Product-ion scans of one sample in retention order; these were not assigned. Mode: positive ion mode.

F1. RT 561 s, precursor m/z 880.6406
117.0889:999 175.1315:951 233.1736:730 262.1950:534 291.2170:431 115.0743:408 349.2564:336 108.0847:283 157.1233:283 878.6180:272 204.1508:232 87.0418:221 101.0948:221 99.0792:209 234.1743:201 133.0853:200 137.1048:178 146.1102:152 407.2975:150 320.2367:145 263.2053:131 258.1655:127 599.4454:124 417.2547:121 159.1364:118 195.1490:118 523.3798:107 483.3370:104

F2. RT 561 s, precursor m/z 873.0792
873.0793:999 870.6026:392 870.1011:367 871.1046:215 87.0423:122 849.5730:59 850.0721:50 117.0906:44 593.2711:43 99.0790:39 258.1618:36 850.5747:29 851.0913:27 710.6597:27 157.1220:25 175.1291:24 870.5233:23 869.6235:21 533.3319:21 533.2549:20 592.2612:20 203.1245:19 869.5797:18 101.0946:18 821.5627:18 88.0452:17 467.3226:17 229.1420:17

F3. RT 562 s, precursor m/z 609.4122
609.4139:999 247.8309:75 117.0922:60 411.3609:52 563.3806:44 99.0796:37 389.2482:37 447.2844:37 603.4152:36 505.3305:35 313.1962:34 351.2505:31 175.1325:30 589.4830:29 371.2391:28 438.2801:28 248.1666:26 267.1793:26 87.0444:25 606.4783:25 233.1702:24 273.1892:24 607.4717:23 215.1460:22 331.2130:21 206.1355:20 302.7004:20

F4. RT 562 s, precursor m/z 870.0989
870.1013:999 87.0422:791 849.5682:379 867.6115:379 868.1146:366 593.2693:197 850.0856:185 117.0902:180 233.1782:139 866.5903:128 533.2520:98 115.0763:95 850.5725:89 175.1311:85 81.0295:79 101.0710:76 371.2381:75 99.0790:71 417.2497:70 229.1316:69 145.0843:64 258.1583:64 261.1679:61 866.0731:60 357.1837:59 364.2591:58 867.9551:56 826.5739:55

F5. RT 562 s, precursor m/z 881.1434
175.1318:999 117.0902:986 233.1742:891 87.0423:499 291.2149:486 115.0738:383 204.1523:375 101.0939:369 108.0838:302 262.1936:290 157.1200:289 99.0781:266 320.2388:266 215.1629:185 227.1995:183 349.2553:181 465.3405:167 291.7189:166 166.1293:155 877.6124:155 878.6203:140 879.5554:132 367.2737:121 483.3529:121 599.4222:120 879.6016:120 159.1368:118 137.1059:117

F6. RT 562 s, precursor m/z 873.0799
873.0811:999 870.1004:429 870.6000:410 871.1046:289 87.0422:182 850.0748:85 593.2772:62 869.6262:49 203.1265:48 849.5716:45 117.0896:38 850.5817:37 81.0307:35 417.2478:32 869.1307:30 200.1193:30 157.1224:29 287.1824:26 261.1625:25 591.3625:25 871.0210:25 99.0768:24 101.0937:23 207.1244:23 175.1330:22 533.2648:21 258.1573:21 710.6757:18

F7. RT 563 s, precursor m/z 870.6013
870.6014:999 87.0424:526 850.0754:351 849.5811:271 867.6187:212 868.1230:163 593.2679:155 594.2785:130 203.1283:129 868.6306:123 851.0796:117 850.5767:111 175.1339:108 533.2604:97 233.1729:75 649.4030:74 258.1612:69 868.5713:69 115.0757:67 101.0942:63 261.1631:60 820.5438:58 851.5944:57 207.1293:54 284.7113:54 827.0627:53 313.2015:52 117.0903:51

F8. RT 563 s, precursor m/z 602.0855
409.2661:999 247.8318:855 175.1336:844 447.2900:719 244.1639:696 186.1257:678 380.2482:659 99.0804:639 438.2867:601 505.3374:601 117.0886:583 389.2504:568 81.0289:541 215.1449:530 600.4272:496 599.4417:492 108.0857:488 563.3709:484 273.1867:462 248.1653:443 317.1718:443 467.3070:420 438.8024:382 115.0759:340 331.2256:337 302.7108:333 351.2249:329 101.0914:307

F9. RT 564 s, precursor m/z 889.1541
887.6027:999 117.0898:850 175.1325:743 273.1860:739 302.2057:575 244.1653:551 233.1756:530 215.1458:527 621.4162:446 737.5032:439 186.1241:437 679.4566:436 447.2954:412 99.0794:406 505.3335:377 795.5438:357 101.0943:356 563.3740:355 157.1217:326 331.2289:306 87.0420:299 389.2599:254 115.0736:245 853.5863:208 159.1348:201 885.6202:171 677.4425:170 738.5063:164

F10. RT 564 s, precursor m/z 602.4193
81.0299:999 117.0897:982 409.2698:904 244.1680:782 175.1353:723 99.0787:706 317.1738:651 247.8298:621 505.3315:605 186.1229:595 438.2913:457 599.4698:430 447.2906:421 380.2485:414 599.4059:365 496.3318:358 583.9020:329 563.3665:315 273.1790:309 496.8341:309 389.2542:296 248.1651:292 331.2000:292 599.7326:292 215.1467:276 157.1212:263 115.0743:260 313.2033:256

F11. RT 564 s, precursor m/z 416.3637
416.3649:999 151.0743:970 191.1052:283 152.0784:204 150.0655:175 164.0839:81 177.0968:73 176.0850:70 414.3837:70 219.1346:68 414.2352:50 331.3421:49 148.9863:47 402.3403:45 413.3719:45 311.1884:44 382.3025:42 219.0800:40 261.1544:40 111.0700:37 248.9977:37 409.9845:36 122.0728:34 124.0889:34 152.0222:34 414.3240:34 329.0840:32 129.0889:31

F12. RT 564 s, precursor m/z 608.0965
117.0916:999 563.3718:999 267.1754:851 273.1879:840 81.0295:793 409.2687:745 99.0782:698 186.1241:671 438.2904:671 447.2974:634 468.3120:634 505.3374:629 371.2425:555 389.2535:555 605.4241:497 589.4720:481 429.2798:476 605.4620:465 87.0446:418 302.2033:418 564.3825:407 277.2222:391 175.1344:333 248.1576:333 215.1389:301 313.2728:301 467.3013:301 244.1656:296

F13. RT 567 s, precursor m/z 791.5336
791.5380:999 789.5591:278 789.0511:269 157.1226:185 87.0415:155 99.0800:110 788.0382:98 788.5173:98 233.1745:96 787.5380:93 235.1542:87 117.0928:81 81.0306:64 747.4848:64 206.1404:60 527.3521:58 115.0727:57 158.1333:52 788.6157:49 643.4297:46 768.5225:45 769.5327:45 545.3505:44 371.1753:43 264.1830:42 411.2624:42 203.1300:41 511.3041:40

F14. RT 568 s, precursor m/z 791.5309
791.5374:999 789.0533:372 789.5494:357 99.0781:171 227.1991:138 788.5558:118 787.5203:105 157.1234:104 117.0883:85 788.9545:79 748.4977:74 233.1710:73 337.1152:73 768.5313:73 206.1362:68 769.0233:67 787.5814:66 349.2547:58 253.1893:55 273.1908:52 503.2923:52 101.0735:48 778.6116:47 788.6312:47 235.1537:46 391.2876:46 296.1807:45 305.8346:43

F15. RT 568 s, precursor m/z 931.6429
931.6470:999 929.6712:200 929.1644:103 117.0897:91 927.6606:60 929.5986:56 928.1638:47 81.0294:37 99.0792:34 902.6336:34 928.9705:32 291.2145:32 795.5461:32 911.6519:30 677.4523:30 921.1444:30 796.5424:29 735.4691:29 844.0534:28 928.6824:28 101.0688:27 830.0828:25 501.3018:24 564.3590:24 233.1820:23 793.5375:23 844.5775:23 201.1077:22

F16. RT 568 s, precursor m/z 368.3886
368.3882:999 366.1390:271 88.0736:12 114.0891:11 333.7398:8 348.2780:7 165.1438:7 83.0864:6 112.0865:6 208.2335:6 189.1049:6 79.0566:6 117.0914:6 181.1449:6

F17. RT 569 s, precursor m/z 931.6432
931.6425:999 929.6715:216 929.1717:152 117.0892:54 679.4536:52 928.6544:52 99.0794:48 589.4420:45 175.1346:41 233.1707:34 389.2495:34 273.1927:33 927.6852:32 621.4429:27 844.5670:24 927.1904:23 115.0771:22 505.3431:21 929.8362:21 853.5879:19 506.3535:19 928.1489:18 255.1556:18 445.2806:18 843.5789:18 101.0677:17 585.4479:16 854.6014:16

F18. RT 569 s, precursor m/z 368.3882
368.3882:999 366.1384:311 366.3902:14 88.0759:12 366.0714:10 257.2661:9 297.2964:8 366.3374:7 176.9807:7 189.9941:6 298.3216:6 326.1458:6

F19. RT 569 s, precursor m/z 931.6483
931.6448:999 929.1656:191 929.6683:148 928.6587:57 117.0900:36 621.4122:35 679.4578:30 853.5955:29 175.1321:28 737.4960:25 927.6420:22 928.1531:20 928.0793:18 115.0734:18 589.4348:18 447.2931:17 796.5453:17 921.1497:17 880.6235:15 561.3567:15 587.4247:15 445.2663:15 505.3407:15 735.4650:14 854.5743:14 487.3236:14 795.5423:13 215.1421:13

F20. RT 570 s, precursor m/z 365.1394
365.1346:999 243.1034:18 363.1649:14 361.4193:7 345.0462:6 207.1039:6 265.1957:6 105.0291:5 152.1134:5 169.1040:5 180.9727:5 320.7888:5

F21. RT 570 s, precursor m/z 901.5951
901.6016:999 899.6238:468 899.1227:272 87.0419:234 878.5927:125 898.6572:66 879.1113:66 563.3749:63 117.0898:54 879.6022:46 81.0314:40 590.4539:38 115.0736:36 737.4955:36 897.6457:33 897.5964:32 679.4576:32 898.9456:32 898.1388:31 371.2366:29 897.1418:28 897.9537:28 621.4125:26 738.5060:26 589.4436:25 880.1019:24 233.1688:24 157.1243:23

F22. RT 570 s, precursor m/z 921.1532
117.0899:999 789.9966:954 175.1330:878 233.1739:841 917.6345:689 917.1216:657 302.2101:649 273.1871:634 677.9683:623 215.1466:520 916.6088:479 157.1191:418 795.5511:415 99.0783:389 244.1681:381 87.0402:373 389.2575:371 565.9636:355 115.0742:344 186.1251:344 621.4193:342 447.2963:323 737.5043:321 563.3841:310 255.1545:302 853.5905:289 360.7544:268 321.9280:258

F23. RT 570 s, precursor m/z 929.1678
929.1677:999 117.0906:277 447.2935:246 175.1324:230 737.5068:210 679.4592:207 563.3738:202 505.3384:177 99.0789:173 853.5794:170 621.4205:162 926.6907:157 927.1968:136 911.6187:121 738.5077:110 186.1261:109 927.6199:109 795.5518:105 912.6282:104 101.0950:103 561.3680:102 449.2975:94 619.4025:92 920.6507:87 389.2460:85 506.3342:79 331.2070:76 925.6401:76

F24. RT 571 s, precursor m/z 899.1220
899.1265:999 87.0418:741 879.0946:427 878.6016:423 897.1481:359 203.1328:194 81.0290:183 850.0779:180 879.5935:180 896.6490:169 707.4631:139 117.0910:128 99.0784:124 417.2442:123 895.6319:113 447.2898:101 880.0997:96 389.2385:94 145.0836:93 679.4700:90 841.8934:87 621.4018:85 269.9865:79 313.1928:78 841.5742:74 101.0896:72 200.1172:72 795.5698:72

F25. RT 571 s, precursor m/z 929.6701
929.6698:999 927.6855:135 563.3805:134 926.6872:134 679.4605:117 117.0890:110 621.4214:107 795.5399:103 175.1332:98 928.1548:98 737.5067:97 927.1946:97 447.2981:97 389.2453:85 233.1723:77 505.3344:70 853.5784:67 680.4636:56 115.0760:51 911.6250:51 273.1848:49 313.1963:48 387.2248:39 561.3631:39 244.1692:38 302.2026:38 81.0305:37 738.5217:37

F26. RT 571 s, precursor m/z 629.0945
629.0970:999 627.4532:84 625.5023:62 626.4975:55 81.0287:52 409.2758:52 186.1261:51 267.1797:51 447.2901:50 233.1739:47 305.8732:39 317.1730:39 389.2473:38 467.3040:38 175.1308:37 505.3285:36 215.1394:33 273.1870:32 157.1198:31 438.2857:31 619.3981:28 627.5187:28 563.3792:27 117.0922:27 345.2226:27 331.2284:26

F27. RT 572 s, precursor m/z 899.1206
899.1220:999 87.0426:804 878.5985:440 879.0942:411 879.5952:320 896.6400:267 880.1106:197 897.1540:187 203.1270:173 849.5754:129 117.0883:117 145.0860:103 115.0764:93 765.5048:92 81.0288:90 707.4506:80 200.1193:78 233.1725:75 855.5941:74 229.1415:73 894.6101:68 99.0853:67 679.4523:64 895.0922:63 841.9422:60

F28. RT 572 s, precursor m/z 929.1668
929.1694:999 117.0908:130 926.6981:128 621.4158:128 927.1991:115 795.5450:107 737.5016:106 389.2525:102 563.3773:99 679.4637:91 505.3326:90 175.1298:86 99.0777:83 233.1730:80 447.2888:76 853.5914:66 115.0748:60 273.1862:57 911.6289:51 331.2209:50 87.0425:46 738.5000:46 927.6358:45 506.3380:44 854.5818:44 215.1447:42 186.1239:41 622.4181:40

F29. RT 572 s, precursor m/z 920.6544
917.1236:999 916.6268:739 175.1318:573 917.6245:552 117.0905:515 233.1734:378 273.1850:359 737.5046:357 621.4171:341 302.2046:329 99.0793:308 853.5826:304 215.1424:300 563.3754:298 677.9757:291 447.2892:285 157.1232:273 101.0944:271 505.3346:266 186.1218:258 918.1373:251 331.2297:245 795.5429:242 789.9902:230 115.0754:219 389.2541:214 244.1646:193 911.6274:183

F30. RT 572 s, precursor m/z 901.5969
901.6013:999 899.6263:294 899.1230:222 87.0420:146 879.0931:87 878.5914:79 879.5918:58 897.6411:37 203.1252:27 898.6489:25 850.0833:21 475.2893:19 258.1621:19 117.0896:18 341.1924:18 145.0852:16 899.2919:15 81.0298:15 115.0715:14 621.4235:14 200.1218:14 101.0718:13 255.1569:13 197.1131:13 849.5294:13 88.0468:13 823.5598:13 261.1720:12

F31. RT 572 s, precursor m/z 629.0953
629.0972:999 625.4927:74 627.4532:55 447.2919:51 626.5021:50 317.1703:48 186.1236:46 215.1462:44 267.1760:41 175.1313:39 117.0914:39 313.1992:37 621.4254:36 409.2720:32 429.2798:32 438.2859:31 228.8163:30 563.3733:30 305.8698:28 247.8304:27 369.2440:27 81.0272:27 248.1650:27 467.3084:25 273.1849:23 345.2077:22 115.0755:22 302.2063:22

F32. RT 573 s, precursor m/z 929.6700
929.6689:999 679.4607:154 447.2940:137 927.1938:135 795.5435:127 737.5020:120 505.3367:115 926.6886:114 621.4167:109 175.1313:96 853.5833:89 563.3808:88 117.0884:79 796.5562:77 99.0786:75 503.3199:69 233.1726:57 927.6846:56 920.6610:56 87.0425:53 389.2513:52 911.6252:51 157.1019:50 738.4994:48 921.6473:42 157.1207:41 921.1691:40 101.0943:35

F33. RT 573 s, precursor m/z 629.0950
629.0962:999 627.4540:84 317.1708:78 625.4999:74 267.1776:62 389.2502:53 175.1318:51 117.0901:45 447.2947:36 313.2006:36 157.1223:35 621.4181:34 563.3738:34 505.3357:33 186.1268:33 627.1016:31 302.2035:31 371.2444:28 215.1469:25 233.1740:25 273.1843:23 325.8876:23 467.2983:22 244.1617:21 325.2164:20 331.2320:20 247.8295:19 306.2096:18

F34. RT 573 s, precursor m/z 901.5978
901.5994:999 899.6240:282 899.1229:230 87.0421:150 879.0958:90 878.5954:75 879.5938:50 203.1292:37 200.1237:28 850.0712:25 229.1437:24 897.9728:24 175.1316:23 897.6548:22 898.6364:22 898.9444:21 880.5842:18 81.0299:17 898.7070:17 900.0429:17 108.0848:17 880.0974:16 475.2813:15 589.3781:15 233.1762:15 882.5773:14 417.2569:14 898.9871:14

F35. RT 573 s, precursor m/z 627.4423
625.5028:999 317.1721:574 447.2938:422 117.0899:349 389.2469:311 467.3089:301 345.1980:277 215.1421:261 267.1753:253 186.1248:238 621.4259:231 273.1812:228 409.2649:227 248.1616:214 380.2482:207 563.3802:204 505.3343:197 244.1677:196 247.8273:189 318.1761:187 325.2189:174 295.1877:170 99.0782:166 445.2831:166 525.3561:150 305.2030:148 625.3098:145 487.3440:140

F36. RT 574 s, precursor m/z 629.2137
629.2145:999 317.2318:124 625.6220:80 627.5833:66 626.6209:62 247.8798:59 117.1119:51 267.2309:47 99.0984:43 233.2166:41 81.0460:40 621.5388:40 447.3770:34 318.2362:32 186.1550:31 215.1887:29 325.2852:27 302.2649:27 409.3384:27 563.4821:26 157.1311:26 627.2271:24 273.2419:23 228.8586:22 389.3273:22 467.4061:21 273.7423:21 101.1133:20

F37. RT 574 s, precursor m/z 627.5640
625.6158:999 317.2318:853 273.2384:413 621.5349:400 438.3708:394 267.2278:364 117.1113:352 447.3799:302 247.8759:270 295.2491:249 318.2396:225 505.4323:223 409.3438:217 99.0982:216 563.4844:210 215.1833:199 244.2087:194 87.0582:183 496.4272:177 625.5324:168 306.2678:161 186.1587:160 233.2162:158 325.2892:158 389.3284:154 286.9136:144 331.2722:139

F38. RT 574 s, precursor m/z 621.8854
619.5574:999 619.4900:920 117.1116:910 389.3277:600 618.8629:585 186.1571:582 302.2655:580 175.1650:503 227.2473:473 228.8615:473 619.6050:442 351.2938:419 233.2203:409 619.1948:406 157.1527:399 380.3173:388 438.3708:388 247.8825:386 619.6458:383 447.3786:381 467.3970:378 273.2376:330 496.9248:317 99.0960:314 215.1881:314 563.4814:314 505.4335:312 409.3458:309

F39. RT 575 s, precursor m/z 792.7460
792.7500:999 87.0582:63 789.7186:52 117.1117:40 790.7352:36 789.1976:30 365.2105:30 510.3671:27 789.7841:25 287.2623:24 482.4022:21 691.5925:21 233.2162:20 747.6368:19 175.1670:18 235.1790:18 99.0954:17 226.1575:17 464.9245:17 394.0463:17 513.4012:16 526.4734:16 81.0444:15 223.1329:15 322.2827:15 347.2503:15 165.1463:15 221.1785:15

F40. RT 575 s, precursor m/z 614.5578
108.1057:999 117.1118:999 175.1646:920 611.5864:504 233.2179:422 447.3794:374 87.0598:350 244.2082:350 215.1901:317 329.2771:311 115.0956:302 195.1885:299 505.4414:272 273.2305:263 101.1152:253 612.5723:253 157.1484:250 389.3209:238 81.0452:235 457.4444:232 186.1558:223 176.1664:205 99.1020:196 398.3497:196 137.1347:181 157.1294:178 564.4788:166 195.8479:163

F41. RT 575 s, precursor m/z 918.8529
117.1123:999 175.1648:639 273.2381:557 233.2177:488 917.2976:475 737.6444:463 916.8026:421 563.4827:415 505.4333:401 215.1863:380 679.5864:376 302.2641:373 244.2118:357 621.5370:341 447.3826:323 115.0947:309 795.6953:296 157.1519:292 853.7504:281 186.1580:273 99.0982:264 389.3322:250 331.2921:239 87.0591:233 101.1142:175 911.7972:170 360.3186:167 796.7093:166

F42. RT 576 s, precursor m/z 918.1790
117.0898:999 273.1877:666 175.1330:596 233.1741:565 916.6304:552 505.3353:544 244.1633:527 215.1435:489 157.1196:464 99.0783:438 789.9873:435 737.4986:390 679.4565:381 563.3774:376 447.2945:351 101.0941:349 621.4167:330 389.2556:310 795.5505:308 159.1404:277 186.1232:275 853.5900:269 680.4601:268 291.2132:230 911.6353:225 331.2276:224 360.2505:218 677.9673:210

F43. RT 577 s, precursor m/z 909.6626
117.0903:999 175.1320:799 233.1738:690 291.2174:517 262.1938:358 157.1210:356 101.0954:344 99.0796:329 195.1466:265 108.0859:253 204.1519:195 159.1353:193 137.1040:190 115.0743:178 87.0424:166 166.1283:160 320.2412:159 349.2623:151 234.1768:121 320.7401:116 215.1632:111 367.2686:100 349.7620:99 242.1828:98 350.2616:89 176.1364:88 483.3521:87 539.3811:87

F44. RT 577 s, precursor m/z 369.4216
369.4211:999 147.1437:199 161.1615:135 135.1418:95 109.1201:63 175.1799:60 215.2184:58 149.1585:51 201.2009:46 95.1022:44 133.1254:44 243.2564:40 259.2896:38 287.3248:38 121.1240:37 229.2369:36 81.0833:36 111.1380:36 233.2740:36 367.2091:35 123.1400:35 159.1463:31 83.1004:30 179.2118:28 203.2177:28 137.1567:27 257.2752:25 119.1060:25

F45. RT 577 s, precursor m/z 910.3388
117.1112:999 233.2194:884 175.1655:831 262.2430:421 291.2708:415 157.1514:397 101.1142:382 87.0589:360 108.1054:310 115.0951:287 204.1915:263 99.0973:262 349.3311:218 137.1312:163 159.1662:142 541.4967:131 166.1594:130 483.4548:113 320.2940:111 195.1848:111 282.2651:100 407.3781:96 118.1139:95 215.2019:93 231.2055:88 234.2224:88 176.1687:86 350.3358:85

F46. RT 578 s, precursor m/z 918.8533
117.1118:999 175.1645:967 273.2394:748 679.5879:689 244.2110:653 621.5345:641 233.2189:599 302.2633:596 215.1843:593 99.0984:561 447.3744:552 505.4297:508 853.7488:508 186.1598:495 115.0958:482 563.4868:467 157.1505:455 737.6422:420 101.1150:372 389.3290:353 331.2869:322 911.7977:313 159.1679:298 916.7957:291 795.7014:289 273.7443:277 680.5916:277 87.0580:265

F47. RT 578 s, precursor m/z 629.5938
317.2316:999 629.5872:859 626.6204:470 318.2353:290 627.5922:160 345.2731:104 626.4993:102 117.1126:89 233.2187:81 627.2321:81 621.5292:77 306.2600:75 467.3935:73 319.2463:72 389.3204:70 447.3695:64 123.0766:63 244.2062:62 564.4780:62 186.1610:61 247.8738:59 345.0269:58 387.3127:56 427.8569:55 375.3120:54 438.3677:54 495.4221:54

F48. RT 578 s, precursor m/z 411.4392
411.4394:999 163.1436:31 161.1253:28 275.3276:27 275.3020:20 135.1414:20 177.1940:20 163.1787:19 149.1596:19 81.0824:18 186.2172:18 175.1472:16 145.1323:16 173.1681:16 409.4285:16 97.0819:14 191.2207:14 162.1228:14 163.1247:13 95.1027:13 83.0620:12 121.1223:11 133.0904:11 354.3915:11 395.4367:11 147.1065:10 409.3917:10 183.9097:10

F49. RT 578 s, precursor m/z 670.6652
414.3780:999 670.6626:491 415.3814:246 667.6259:138 389.3053:124 416.3802:108 385.3094:89 387.3199:81 175.1814:74 339.3334:74 121.1224:72 668.5960:71 365.2059:66 241.2360:64 201.2034:59 386.3009:59 149.1595:58 119.1082:58 159.1427:57 321.3080:56 161.1657:53 76.0519:48 340.3330:47 325.2570:44 250.1902:42 351.3064:42 386.9066:41 478.3915:38

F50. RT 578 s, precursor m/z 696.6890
414.3795:999 415.3821:289 339.3303:269 321.3213:169 696.6857:119 158.1072:93 101.0864:81 693.6185:76 340.3398:71 159.1457:70 202.2056:67 149.1622:65 175.1796:62 177.1589:62 213.2027:60 215.2237:57 76.0512:57 87.0561:55 161.1586:52 278.2343:48 227.2171:45 145.1271:43 177.1938:43 694.7255:43 147.1432:42 148.1463:42 253.2454:42 137.1582:39

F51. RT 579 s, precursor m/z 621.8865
619.4810:999 619.5536:972 227.2440:955 247.8762:820 117.1095:813 447.3803:813 467.3982:763 438.3742:655 380.3104:584 389.3195:580 409.3466:577 215.1834:526 505.4306:483 244.2108:459 99.0992:442 563.4808:435 619.6503:419 267.2285:375 619.6069:361 186.1565:351 157.1525:341 351.2923:307 108.1049:287 305.9280:273 487.4211:267 390.3303:263 248.2172:260 322.2769:257

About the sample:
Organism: Homo sapiens
Instrument: maXis
Study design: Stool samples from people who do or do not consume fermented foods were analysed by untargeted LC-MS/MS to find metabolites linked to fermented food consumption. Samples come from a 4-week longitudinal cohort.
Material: feces
Title: Danone fermentation study
